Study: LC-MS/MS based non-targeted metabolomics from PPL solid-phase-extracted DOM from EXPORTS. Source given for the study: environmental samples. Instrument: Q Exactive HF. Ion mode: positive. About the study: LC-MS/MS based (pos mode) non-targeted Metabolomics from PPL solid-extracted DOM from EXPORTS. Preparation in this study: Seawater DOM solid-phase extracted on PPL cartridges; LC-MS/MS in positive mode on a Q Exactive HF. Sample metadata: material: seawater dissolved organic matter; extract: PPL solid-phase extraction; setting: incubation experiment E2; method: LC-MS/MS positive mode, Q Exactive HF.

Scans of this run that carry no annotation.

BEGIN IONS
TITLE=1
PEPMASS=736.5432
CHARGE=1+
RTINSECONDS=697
57.071 140
74.097 999
303.316 32
357.148 25
383.141 41
439.205 67
495.264 104
551.329 61
607.387 41
END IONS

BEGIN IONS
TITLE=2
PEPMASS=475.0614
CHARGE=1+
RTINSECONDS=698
74.097 161
78.934 56
80.948 281
82.945 203
95.021 50
303.342 63
304.344 57
357.147 999
359.144 102
END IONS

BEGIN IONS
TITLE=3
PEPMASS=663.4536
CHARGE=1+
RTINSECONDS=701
55.028 41
57.071 248
74.097 22
147.117 22
251.047 40
303.318 45
307.108 20
327.078 368
383.141 519
439.136 31
439.203 585
495.181 32
495.266 999
551.329 336
607.390 62
663.461 89
END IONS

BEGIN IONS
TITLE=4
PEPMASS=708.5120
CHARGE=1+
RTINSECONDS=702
55.028 47
57.071 164
72.885 34
303.326 48
327.078 211
357.147 106
380.335 35
383.141 410
439.204 704
495.266 999
520.042 38
551.329 632
559.626 37
607.392 333
663.444 96
END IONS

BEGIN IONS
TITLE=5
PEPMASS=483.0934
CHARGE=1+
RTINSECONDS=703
80.944 37
80.949 194
89.061 46
154.951 31
215.202 43
357.147 999
398.173 64
442.300 102
END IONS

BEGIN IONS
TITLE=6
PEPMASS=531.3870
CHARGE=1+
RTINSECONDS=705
70.059 45
80.948 163
130.924 55
303.322 80
355.307 57
357.147 484
531.387 999
END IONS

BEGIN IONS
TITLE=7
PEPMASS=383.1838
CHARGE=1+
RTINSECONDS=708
67.073 38
85.505 34
142.939 616
217.580 137
374.613 40
383.184 999
END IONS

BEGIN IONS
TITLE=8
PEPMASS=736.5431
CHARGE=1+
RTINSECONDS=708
57.071 118
74.097 999
357.147 24
383.140 35
439.202 53
495.265 103
551.330 62
607.391 42
END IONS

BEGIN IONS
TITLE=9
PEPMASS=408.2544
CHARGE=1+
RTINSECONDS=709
55.270 57
56.691 52
57.071 119
74.097 999
85.555 70
91.305 60
135.583 60
146.352 64
211.359 62
222.461 137
335.165 265
END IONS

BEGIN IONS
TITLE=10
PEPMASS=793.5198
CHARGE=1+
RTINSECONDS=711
74.097 393
154.918 60
335.165 999
352.094 63
357.146 156
376.194 107
END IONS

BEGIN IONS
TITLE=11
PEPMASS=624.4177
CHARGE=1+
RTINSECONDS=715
57.071 116
74.097 999
202.907 47
303.324 88
461.852 48
594.064 50
END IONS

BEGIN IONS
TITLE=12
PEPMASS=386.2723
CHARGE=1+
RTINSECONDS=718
57.071 134
74.097 999
219.065 31
END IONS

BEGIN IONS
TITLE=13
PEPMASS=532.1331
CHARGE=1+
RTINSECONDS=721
62.983 65
74.097 130
83.890 36
129.988 65
132.053 38
303.320 71
303.355 38
357.147 999
358.149 78
398.174 46
END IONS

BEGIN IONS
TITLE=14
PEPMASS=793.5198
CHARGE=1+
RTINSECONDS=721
72.046 48
74.097 409
335.166 999
357.147 193
376.192 125
503.510 54
741.643 49
END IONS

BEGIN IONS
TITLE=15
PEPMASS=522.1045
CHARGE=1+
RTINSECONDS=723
62.983 84
74.097 138
80.949 191
129.988 122
219.188 216
281.003 55
303.345 72
357.147 999
398.172 65
END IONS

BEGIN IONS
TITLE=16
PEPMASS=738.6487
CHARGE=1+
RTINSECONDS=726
74.097 184
82.070 53
277.149 39
294.777 40
303.325 71
307.768 50
457.376 592
480.032 53
652.537 46
738.647 999
END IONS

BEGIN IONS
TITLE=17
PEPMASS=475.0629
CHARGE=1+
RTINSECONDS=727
55.913 58
74.097 73
80.948 214
82.945 210
166.194 57
169.889 56
215.771 59
267.171 57
357.147 999
359.150 91
END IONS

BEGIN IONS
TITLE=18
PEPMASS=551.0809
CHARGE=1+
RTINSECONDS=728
80.948 136
82.946 35
104.864 32
357.147 999
398.172 57
415.106 71
425.137 42
END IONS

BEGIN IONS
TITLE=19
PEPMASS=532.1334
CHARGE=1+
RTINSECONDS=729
62.983 36
74.097 110
98.095 39
129.988 60
193.816 30
357.147 999
358.149 64
397.140 51
398.173 67
END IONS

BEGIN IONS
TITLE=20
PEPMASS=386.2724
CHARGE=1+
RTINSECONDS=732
57.071 216
74.097 999
303.327 132
END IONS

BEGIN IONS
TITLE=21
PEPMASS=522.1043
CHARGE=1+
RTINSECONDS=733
58.946 54
62.982 101
69.898 55
80.949 141
94.015 66
129.988 101
179.053 61
303.300 63
303.336 129
357.148 999
END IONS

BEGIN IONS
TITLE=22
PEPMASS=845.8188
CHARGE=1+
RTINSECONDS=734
74.097 310
75.100 22
210.185 999
227.212 246
474.431 49
491.458 60
END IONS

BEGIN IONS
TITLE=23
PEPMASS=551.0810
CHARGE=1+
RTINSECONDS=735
80.948 126
90.977 71
120.028 34
282.278 37
339.923 35
357.147 999
415.107 76
END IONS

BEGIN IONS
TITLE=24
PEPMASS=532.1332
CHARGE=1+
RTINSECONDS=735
51.985 35
62.982 39
74.097 48
129.988 61
154.159 30
191.088 36
303.317 60
357.147 999
358.150 50
397.140 40
398.174 61
441.935 36
END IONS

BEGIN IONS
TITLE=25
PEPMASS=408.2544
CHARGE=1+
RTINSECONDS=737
57.071 146
74.097 999
83.097 59
218.229 138
218.255 199
303.343 66
335.166 240
END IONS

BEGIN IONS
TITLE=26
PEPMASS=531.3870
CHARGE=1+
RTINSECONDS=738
59.042 41
80.948 92
92.069 42
175.059 43
303.318 112
357.147 337
531.387 999
END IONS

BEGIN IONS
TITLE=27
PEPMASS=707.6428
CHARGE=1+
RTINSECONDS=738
74.097 72
189.112 36
357.148 131
517.965 41
524.256 39
707.641 999
END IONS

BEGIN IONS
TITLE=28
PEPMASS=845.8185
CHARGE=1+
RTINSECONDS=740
74.097 335
95.086 23
210.185 999
227.212 246
474.431 42
491.457 72
END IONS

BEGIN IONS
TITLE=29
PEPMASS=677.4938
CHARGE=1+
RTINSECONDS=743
57.071 39
74.097 999
76.921 23
78.083 27
80.948 29
87.062 21
165.998 23
217.087 151
303.316 35
332.927 28
357.148 118
460.319 25
END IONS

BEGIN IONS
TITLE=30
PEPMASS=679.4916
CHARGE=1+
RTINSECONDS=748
53.000 43
74.097 999
111.999 39
217.153 177
217.180 108
248.792 44
303.312 58
357.145 90
432.658 50
621.814 47
END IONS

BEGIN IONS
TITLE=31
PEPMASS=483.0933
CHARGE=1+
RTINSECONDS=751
57.078 39
62.982 55
80.949 164
121.962 42
170.947 41
214.060 40
217.081 271
277.917 40
303.327 83
316.793 44
357.147 999
END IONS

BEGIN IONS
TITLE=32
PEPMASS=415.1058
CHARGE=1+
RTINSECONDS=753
80.948 197
82.946 39
89.981 24
90.977 45
217.765 25
303.326 47
357.147 999
357.198 54
398.172 26
END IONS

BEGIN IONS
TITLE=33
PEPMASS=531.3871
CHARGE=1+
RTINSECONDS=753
59.042 43
61.992 42
69.061 40
80.948 77
94.030 37
127.027 32
129.987 37
152.975 43
269.262 52
286.872 36
303.331 77
343.947 40
357.148 111
531.388 999
END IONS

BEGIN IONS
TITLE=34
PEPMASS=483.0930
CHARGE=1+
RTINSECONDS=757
80.948 181
90.977 58
148.871 58
303.319 121
357.147 999
398.170 71
END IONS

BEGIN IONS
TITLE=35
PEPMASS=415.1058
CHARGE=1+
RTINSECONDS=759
54.982 40
64.978 49
80.948 204
82.946 106
88.861 36
90.977 64
218.783 135
244.035 46
357.147 999
END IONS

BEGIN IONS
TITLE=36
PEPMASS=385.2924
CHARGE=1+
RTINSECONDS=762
106.946 50
129.987 71
206.896 46
221.902 115
385.293 999
END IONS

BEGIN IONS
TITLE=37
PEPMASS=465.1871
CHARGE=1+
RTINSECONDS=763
74.097 142
142.939 999
355.432 69
397.198 518
END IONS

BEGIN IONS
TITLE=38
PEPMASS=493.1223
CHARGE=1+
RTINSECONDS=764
74.097 82
216.919 291
303.329 93
357.147 999
398.174 70
413.324 247
END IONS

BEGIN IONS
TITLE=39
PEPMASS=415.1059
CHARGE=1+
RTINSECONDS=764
59.056 54
80.948 198
82.946 165
90.977 67
218.928 241
302.822 57
327.305 57
357.147 999
409.478 57
END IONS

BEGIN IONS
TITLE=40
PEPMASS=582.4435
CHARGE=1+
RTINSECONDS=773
50.969 55
73.900 55
74.097 999
126.833 70
217.088 114
217.113 276
303.328 151
END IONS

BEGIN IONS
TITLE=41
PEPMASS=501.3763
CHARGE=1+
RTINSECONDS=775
62.904 43
74.097 108
82.945 46
303.316 103
349.862 51
359.309 48
486.734 43
501.379 999
END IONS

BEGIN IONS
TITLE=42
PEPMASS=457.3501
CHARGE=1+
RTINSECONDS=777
74.097 47
125.957 47
142.939 90
217.245 246
217.273 117
303.320 99
448.201 56
457.351 999
END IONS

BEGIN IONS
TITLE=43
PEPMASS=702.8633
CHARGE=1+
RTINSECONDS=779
89.060 64
90.977 459
128.148 56
129.988 145
149.036 58
158.964 571
226.952 999
304.974 54
371.164 408
373.162 105
465.139 53
699.502 56
END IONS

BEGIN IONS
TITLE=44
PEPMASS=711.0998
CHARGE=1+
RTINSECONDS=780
54.995 31
80.948 33
90.977 72
151.835 30
217.219 129
217.247 104
228.921 30
253.819 33
303.332 64
371.112 61
371.163 999
412.190 76
417.006 39
439.151 237
461.854 36
507.135 48
END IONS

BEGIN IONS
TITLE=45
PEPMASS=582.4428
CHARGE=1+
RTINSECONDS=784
69.990 63
74.097 999
127.031 60
217.921 232
217.946 105
302.264 50
END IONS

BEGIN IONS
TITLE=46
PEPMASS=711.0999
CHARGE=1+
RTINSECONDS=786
82.112 24
90.977 72
158.962 30
303.330 47
334.661 30
371.163 999
371.216 44
412.189 42
439.150 232
END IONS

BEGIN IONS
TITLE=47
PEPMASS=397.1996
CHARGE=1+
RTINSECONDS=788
96.035 37
142.939 999
250.977 39
329.116 201
384.430 41
397.200 326
END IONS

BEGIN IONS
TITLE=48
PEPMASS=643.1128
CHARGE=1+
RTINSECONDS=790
90.075 22
90.977 133
158.964 43
188.808 27
198.786 26
241.936 25
371.162 999
439.149 108
END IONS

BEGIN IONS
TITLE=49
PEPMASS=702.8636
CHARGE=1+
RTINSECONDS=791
80.949 97
82.946 61
90.977 715
129.988 168
147.949 52
158.964 682
197.975 60
218.088 284
226.951 999
353.304 48
371.163 559
373.162 58
459.494 54
637.141 49
END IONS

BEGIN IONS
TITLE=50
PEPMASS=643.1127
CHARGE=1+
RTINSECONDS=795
74.097 37
90.977 93
158.964 40
303.339 41
371.163 999
371.217 48
404.016 27
412.188 48
426.471 23
439.150 110
555.655 24
END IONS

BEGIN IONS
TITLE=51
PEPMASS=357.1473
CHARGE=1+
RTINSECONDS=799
93.986 32
231.741 36
303.315 48
357.147 999
END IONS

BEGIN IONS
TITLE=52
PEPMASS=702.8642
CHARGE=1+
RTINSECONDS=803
80.948 67
90.977 727
129.988 196
143.060 53
158.964 628
180.991 40
226.952 999
226.976 87
362.928 53
371.163 410
373.163 72
423.485 48
452.852 49
END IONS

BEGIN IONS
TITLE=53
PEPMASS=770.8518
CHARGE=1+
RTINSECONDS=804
68.005 67
74.097 97
90.977 628
129.988 189
158.964 528
205.136 64
226.952 999
362.927 113
371.162 486
439.150 77
479.137 66
522.818 67
END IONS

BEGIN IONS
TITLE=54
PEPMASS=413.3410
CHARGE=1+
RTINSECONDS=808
57.071 71
74.097 999
78.998 23
80.949 95
82.946 62
90.977 63
217.111 112
303.313 22
372.167 167
END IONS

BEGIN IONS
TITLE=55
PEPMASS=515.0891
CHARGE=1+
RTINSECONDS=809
90.977 145
142.939 273
287.256 55
311.126 999
379.114 92
END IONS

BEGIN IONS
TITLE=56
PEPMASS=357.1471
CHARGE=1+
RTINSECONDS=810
108.942 41
264.208 48
265.057 48
303.322 119
319.975 42
357.146 999
END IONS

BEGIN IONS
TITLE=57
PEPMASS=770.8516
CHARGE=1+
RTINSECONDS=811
80.948 68
90.977 662
129.987 117
158.964 518
197.215 58
216.962 156
216.988 280
226.952 999
303.320 84
362.927 83
371.163 492
373.164 104
439.151 105
END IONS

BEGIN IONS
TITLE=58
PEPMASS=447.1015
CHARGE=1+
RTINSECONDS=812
90.977 100
106.951 49
142.939 369
223.782 47
311.126 999
352.153 50
400.183 26
END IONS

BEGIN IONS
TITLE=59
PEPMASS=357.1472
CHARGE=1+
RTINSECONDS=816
211.207 64
303.311 61
303.345 78
357.148 999
END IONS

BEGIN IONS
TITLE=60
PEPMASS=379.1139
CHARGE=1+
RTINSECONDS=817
68.004 24
85.059 23
90.977 38
106.951 34
142.939 638
246.051 21
266.307 21
284.886 23
303.323 38
311.085 34
311.126 999
352.155 43
END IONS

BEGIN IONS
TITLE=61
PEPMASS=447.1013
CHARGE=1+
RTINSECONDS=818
90.977 104
106.951 44
117.886 38
142.939 362
174.938 42
303.308 60
303.346 69
311.127 999
352.151 51
358.837 41
END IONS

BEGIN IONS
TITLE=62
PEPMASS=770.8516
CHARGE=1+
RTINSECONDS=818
60.974 55
80.949 78
90.977 593
129.988 146
156.175 64
158.964 499
216.965 242
216.992 212
226.930 32
226.952 999
233.736 55
265.963 64
303.322 116
325.201 58
348.339 54
365.442 58
371.163 487
372.163 54
439.153 57
END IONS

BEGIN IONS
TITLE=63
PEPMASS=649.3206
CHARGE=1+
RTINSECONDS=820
350.717 31
529.370 200
649.322 999
END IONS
